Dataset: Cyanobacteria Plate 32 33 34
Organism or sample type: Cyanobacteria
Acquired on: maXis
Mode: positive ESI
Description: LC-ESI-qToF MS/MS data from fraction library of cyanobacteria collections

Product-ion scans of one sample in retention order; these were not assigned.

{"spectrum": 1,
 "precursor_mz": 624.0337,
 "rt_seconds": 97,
 "peaks": [[162.9660, 49], [232.9210, 56], [289.9479, 69], [413.9768, 59], [455.9901, 54], [475.9963, 51], [477.9898, 94], [540.0042, 195], [558.0191, 98], [622.0275, 999]]}

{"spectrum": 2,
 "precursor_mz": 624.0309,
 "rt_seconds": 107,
 "peaks": [[287.9492, 76], [331.9551, 50], [393.9663, 83], [413.9755, 105], [455.9870, 54], [475.9934, 63], [477.9896, 95], [540.0068, 136], [558.0172, 97], [622.0291, 999]]}

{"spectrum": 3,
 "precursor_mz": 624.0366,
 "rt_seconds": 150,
 "peaks": [[393.9734, 102], [413.9794, 72], [415.9706, 95], [455.9885, 77], [477.9918, 59], [540.0031, 130], [541.0123, 56], [558.0134, 99], [622.0301, 999], [624.0330, 66]]}

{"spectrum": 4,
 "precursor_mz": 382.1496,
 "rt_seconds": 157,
 "peaks": [[121.0649, 82], [149.0830, 95], [188.1072, 116], [192.1003, 101], [204.1009, 150], [218.1183, 73], [234.1177, 77], [252.1248, 76], [364.1396, 94], [382.1504, 999]]}

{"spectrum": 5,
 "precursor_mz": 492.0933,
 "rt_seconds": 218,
 "peaks": [[261.0815, 141], [274.0865, 105], [392.1138, 155], [441.0959, 108], [443.0896, 105], [456.1172, 876], [457.1172, 259], [458.1139, 363], [459.1145, 130], [492.0902, 999]]}

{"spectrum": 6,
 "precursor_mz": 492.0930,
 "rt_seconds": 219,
 "peaks": [[247.0651, 105], [261.0825, 96], [392.1205, 88], [426.0687, 136], [441.0909, 159], [456.1155, 689], [457.1173, 216], [458.1144, 452], [459.1163, 139], [492.0925, 999]]}

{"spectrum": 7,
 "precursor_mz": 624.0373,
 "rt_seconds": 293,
 "peaks": [[267.9390, 56], [289.9428, 65], [331.9542, 69], [413.9735, 83], [455.9859, 73], [477.9897, 61], [540.0022, 119], [558.0150, 99], [622.0283, 999], [624.0355, 73]]}

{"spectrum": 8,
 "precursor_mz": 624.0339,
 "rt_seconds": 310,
 "peaks": [[393.9662, 37], [477.9895, 109], [540.0114, 56], [540.9884, 45], [558.0118, 78], [622.0280, 999], [624.0311, 37]]}

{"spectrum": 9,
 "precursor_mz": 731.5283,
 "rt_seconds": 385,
 "peaks": [[728.4530, 38], [731.5274, 999]]}

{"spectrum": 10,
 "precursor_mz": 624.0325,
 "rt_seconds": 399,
 "peaks": [[459.4420, 95], [460.4398, 102], [477.9781, 51], [540.0057, 47], [558.0219, 65], [622.0292, 999], [622.1503, 48], [624.0351, 68]]}

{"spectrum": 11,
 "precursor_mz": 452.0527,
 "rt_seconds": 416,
 "peaks": [[221.1903, 180], [248.0486, 230], [249.0538, 254], [414.0783, 710], [415.0810, 216], [416.0764, 999], [417.0801, 139], [418.0732, 294], [450.0535, 509], [452.0520, 923]]}

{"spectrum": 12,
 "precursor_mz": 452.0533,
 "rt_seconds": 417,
 "peaks": [[248.0474, 247], [249.0533, 179], [290.0960, 139], [414.0793, 959], [415.0815, 210], [416.0774, 968], [417.0779, 291], [418.0736, 234], [450.0569, 679], [452.0527, 999]]}

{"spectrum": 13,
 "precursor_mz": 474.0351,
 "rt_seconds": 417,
 "peaks": [[436.0599, 999], [437.0628, 233], [438.0588, 938], [438.1196, 45], [439.0590, 185], [440.0544, 246], [441.0560, 53], [472.0377, 96], [474.0340, 304]]}

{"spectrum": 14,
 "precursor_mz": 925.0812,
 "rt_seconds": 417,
 "peaks": [[436.0619, 915], [437.0624, 82], [438.0584, 763], [439.0616, 235], [440.0556, 263], [472.0381, 690], [473.0413, 138], [474.0362, 999], [475.0372, 182], [476.0326, 437]]}

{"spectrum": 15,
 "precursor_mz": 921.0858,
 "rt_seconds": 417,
 "peaks": [[436.0619, 999], [437.0632, 360], [438.0573, 824], [439.0604, 96], [440.0511, 116], [472.0362, 975], [473.0410, 204], [474.0353, 897], [475.0371, 126], [476.0336, 143]]}

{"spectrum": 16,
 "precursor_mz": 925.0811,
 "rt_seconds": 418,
 "peaks": [[436.0602, 999], [437.0647, 383], [438.0592, 886], [439.0597, 239], [440.0555, 340], [472.0368, 593], [473.0402, 199], [474.0345, 645], [475.0379, 212], [476.0331, 394]]}

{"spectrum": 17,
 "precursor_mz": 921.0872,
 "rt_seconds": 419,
 "peaks": [[436.0613, 999], [437.0645, 86], [438.0597, 315], [439.0639, 55], [440.0594, 99], [472.0385, 475], [473.0414, 160], [474.0337, 304], [475.0329, 94], [476.0300, 77]]}

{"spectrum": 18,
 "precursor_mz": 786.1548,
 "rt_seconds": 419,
 "peaks": [[335.1859, 48], [337.1044, 999], [338.1100, 198], [436.0609, 123], [438.0615, 74], [472.0397, 70], [476.0269, 47]]}

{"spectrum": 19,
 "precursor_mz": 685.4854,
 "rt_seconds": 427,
 "peaks": [[337.1041, 77], [653.4648, 57], [685.4844, 999]]}

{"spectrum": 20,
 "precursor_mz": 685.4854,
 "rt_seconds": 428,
 "peaks": [[172.0989, 50], [337.1021, 93], [338.1084, 40], [503.3058, 60], [653.4421, 48], [654.4582, 42], [685.4859, 999]]}

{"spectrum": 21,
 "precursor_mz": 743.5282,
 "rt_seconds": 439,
 "peaks": [[711.4931, 31], [743.5284, 999]]}

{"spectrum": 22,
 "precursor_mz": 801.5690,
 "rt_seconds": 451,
 "peaks": [[115.1121, 21], [132.0873, 25], [137.0945, 21], [620.4597, 21], [769.5494, 20], [801.5685, 999]]}

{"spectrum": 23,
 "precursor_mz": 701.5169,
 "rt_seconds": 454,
 "peaks": [[701.3607, 8], [701.4116, 8], [701.5175, 999], [701.6332, 16]]}

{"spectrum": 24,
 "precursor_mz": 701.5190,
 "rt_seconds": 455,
 "peaks": [[115.1136, 6], [701.5197, 999]]}

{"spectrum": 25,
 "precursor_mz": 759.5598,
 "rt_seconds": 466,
 "peaks": [[759.5598, 999]]}

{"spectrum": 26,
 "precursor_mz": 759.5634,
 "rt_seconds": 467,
 "peaks": [[115.1113, 7], [137.0955, 6], [514.3981, 6], [706.5538, 5], [759.5627, 999]]}

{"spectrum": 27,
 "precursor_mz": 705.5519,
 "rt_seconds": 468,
 "peaks": [[115.1122, 213], [131.0839, 153], [137.0944, 169], [195.1387, 103], [199.1712, 94], [331.2316, 85], [513.3931, 100], [701.5155, 310], [702.5212, 999], [703.5246, 468]]}

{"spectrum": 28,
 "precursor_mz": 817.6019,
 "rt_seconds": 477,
 "peaks": [[127.0748, 10], [137.0984, 6], [225.1860, 7], [508.3847, 10], [572.4460, 6], [701.5152, 6], [759.5578, 19], [760.5635, 11], [765.5934, 6], [817.6014, 999]]}

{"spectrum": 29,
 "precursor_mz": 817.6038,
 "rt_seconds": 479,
 "peaks": [[115.1123, 6], [817.6039, 999]]}

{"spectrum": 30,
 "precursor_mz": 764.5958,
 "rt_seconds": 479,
 "peaks": [[137.0943, 90], [199.1704, 68], [225.1808, 52], [331.2274, 51], [425.2752, 43], [539.4002, 60], [760.5612, 999], [760.6418, 72], [761.5630, 573], [762.5610, 286]]}

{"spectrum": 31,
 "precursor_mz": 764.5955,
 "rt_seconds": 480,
 "peaks": [[115.1096, 80], [158.1076, 85], [189.1240, 57], [223.1535, 67], [252.2080, 70], [581.2225, 48], [760.5605, 999], [760.6556, 95], [761.5649, 514], [762.5690, 382]]}

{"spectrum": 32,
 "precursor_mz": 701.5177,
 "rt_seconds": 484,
 "peaks": [[701.5191, 999]]}

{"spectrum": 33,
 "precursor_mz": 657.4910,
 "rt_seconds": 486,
 "peaks": [[179.1405, 61], [337.2048, 39], [377.1487, 65], [489.5669, 59], [655.4758, 124], [657.4913, 999]]}

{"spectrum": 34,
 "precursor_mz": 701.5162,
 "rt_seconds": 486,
 "peaks": [[701.5177, 999]]}

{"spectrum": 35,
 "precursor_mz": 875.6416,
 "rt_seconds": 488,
 "peaks": [[116.1128, 17], [123.0798, 17], [137.0956, 30], [140.0747, 33], [337.2123, 27], [599.4579, 20], [631.4821, 35], [759.5378, 29], [818.5977, 21], [875.6423, 999]]}

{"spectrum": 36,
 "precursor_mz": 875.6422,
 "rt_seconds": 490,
 "peaks": [[115.1091, 14], [116.1128, 15], [137.0961, 30], [201.0338, 11], [226.1838, 20], [630.4749, 22], [710.6610, 14], [759.5582, 17], [871.5762, 13], [875.6420, 999]]}

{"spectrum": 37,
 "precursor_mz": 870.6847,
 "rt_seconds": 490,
 "peaks": [[111.0774, 486], [115.1108, 999], [169.1229, 575], [225.1844, 669], [251.1991, 651], [253.1796, 526], [277.2162, 830], [473.3590, 589], [629.4821, 820], [693.5245, 611]]}

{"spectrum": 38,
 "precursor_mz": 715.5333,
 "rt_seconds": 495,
 "peaks": [[631.2745, 7], [683.5001, 7], [713.5156, 41], [715.5328, 999]]}

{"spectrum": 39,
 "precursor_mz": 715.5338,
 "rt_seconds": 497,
 "peaks": [[129.1271, 10], [683.5098, 11], [713.5148, 72], [715.5330, 999]]}

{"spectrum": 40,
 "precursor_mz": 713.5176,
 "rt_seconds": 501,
 "peaks": [[129.1279, 55], [681.4952, 48], [713.5181, 999]]}

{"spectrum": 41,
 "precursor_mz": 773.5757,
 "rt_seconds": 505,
 "peaks": [[223.1381, 14], [771.5681, 26], [773.5740, 999]]}

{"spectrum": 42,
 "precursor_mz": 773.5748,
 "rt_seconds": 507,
 "peaks": [[560.4308, 20], [771.5546, 16], [773.5744, 999]]}

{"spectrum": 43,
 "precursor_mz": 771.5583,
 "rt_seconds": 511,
 "peaks": [[771.4640, 52], [771.5587, 999]]}

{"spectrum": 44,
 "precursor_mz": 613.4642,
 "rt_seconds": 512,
 "peaks": [[613.4648, 999], [613.5805, 25]]}

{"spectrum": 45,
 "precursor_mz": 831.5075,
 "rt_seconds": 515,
 "peaks": [[257.2140, 23], [275.2213, 25], [276.2225, 22], [346.2267, 23], [373.2611, 19], [459.2535, 73], [460.2531, 34], [487.2833, 104], [488.2909, 65], [831.5067, 999]]}

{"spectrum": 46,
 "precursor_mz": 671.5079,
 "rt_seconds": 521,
 "peaks": [[669.3076, 5], [671.5085, 999]]}

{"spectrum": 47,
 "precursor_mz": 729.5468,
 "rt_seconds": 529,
 "peaks": [[144.1464, 16], [729.5481, 999]]}

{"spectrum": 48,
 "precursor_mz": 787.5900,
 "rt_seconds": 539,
 "peaks": [[137.0932, 13], [143.1447, 36], [226.1033, 20], [510.3965, 13], [729.5421, 17], [734.5776, 21], [787.5897, 999]]}

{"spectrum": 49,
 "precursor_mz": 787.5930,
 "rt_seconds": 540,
 "peaks": [[143.1423, 12], [787.5931, 999]]}

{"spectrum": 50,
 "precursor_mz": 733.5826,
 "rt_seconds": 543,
 "peaks": [[111.0816, 92], [143.1414, 155], [195.1361, 49], [729.5504, 576], [730.5515, 999], [730.6507, 67], [731.5546, 451]]}

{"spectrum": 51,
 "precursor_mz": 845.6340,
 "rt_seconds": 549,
 "peaks": [[845.6344, 999], [845.7607, 40], [845.7791, 21]]}

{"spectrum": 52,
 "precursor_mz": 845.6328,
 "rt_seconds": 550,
 "peaks": [[111.1151, 6], [143.1411, 13], [163.1123, 8], [195.1432, 7], [201.1302, 5], [601.4838, 6], [792.6036, 7], [845.6332, 999]]}

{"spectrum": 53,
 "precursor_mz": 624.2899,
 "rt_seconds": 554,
 "peaks": [[459.2190, 152], [486.2087, 157], [545.2561, 656], [546.2581, 339], [564.2745, 157], [573.2481, 382], [574.2559, 157], [605.2758, 343], [622.0267, 999], [624.2910, 566]]}

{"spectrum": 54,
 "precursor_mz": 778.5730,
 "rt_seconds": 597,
 "peaks": [[254.0996, 125], [277.2336, 112], [774.6038, 111], [775.6250, 103], [778.5747, 999]]}

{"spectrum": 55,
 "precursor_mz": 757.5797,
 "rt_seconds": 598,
 "peaks": [[365.1346, 164], [366.1383, 94], [741.6662, 53], [757.5841, 999]]}

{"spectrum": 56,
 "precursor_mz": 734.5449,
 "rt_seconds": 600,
 "peaks": [[200.0611, 104], [669.4549, 176], [734.5453, 999]]}

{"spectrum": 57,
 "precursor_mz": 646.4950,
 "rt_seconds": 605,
 "peaks": [[172.0974, 124], [254.1016, 123], [304.2967, 143], [345.2649, 74], [373.2543, 77], [643.5248, 85], [644.4301, 72], [646.4949, 999]]}

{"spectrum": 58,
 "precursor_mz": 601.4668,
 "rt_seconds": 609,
 "peaks": [[598.5120, 74], [601.4658, 999]]}

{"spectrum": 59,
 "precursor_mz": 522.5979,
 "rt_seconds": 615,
 "peaks": [[270.3143, 43], [522.5967, 999]]}

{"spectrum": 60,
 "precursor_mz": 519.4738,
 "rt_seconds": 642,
 "peaks": [[270.3139, 155], [351.2537, 237], [517.3834, 142], [519.4724, 999]]}

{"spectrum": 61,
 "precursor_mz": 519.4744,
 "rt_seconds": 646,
 "peaks": [[270.3129, 195], [519.4736, 999]]}

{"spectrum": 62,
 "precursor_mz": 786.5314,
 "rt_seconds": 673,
 "peaks": [[123.0903, 72], [124.0861, 999], [125.0795, 112], [126.0689, 43], [439.2028, 32], [552.3281, 60], [607.3997, 36], [663.4519, 136], [783.4279, 62], [784.4247, 52]]}

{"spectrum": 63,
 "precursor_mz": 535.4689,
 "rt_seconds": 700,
 "peaks": [[254.2815, 62], [282.3199, 47], [284.2913, 69], [535.4686, 999]]}
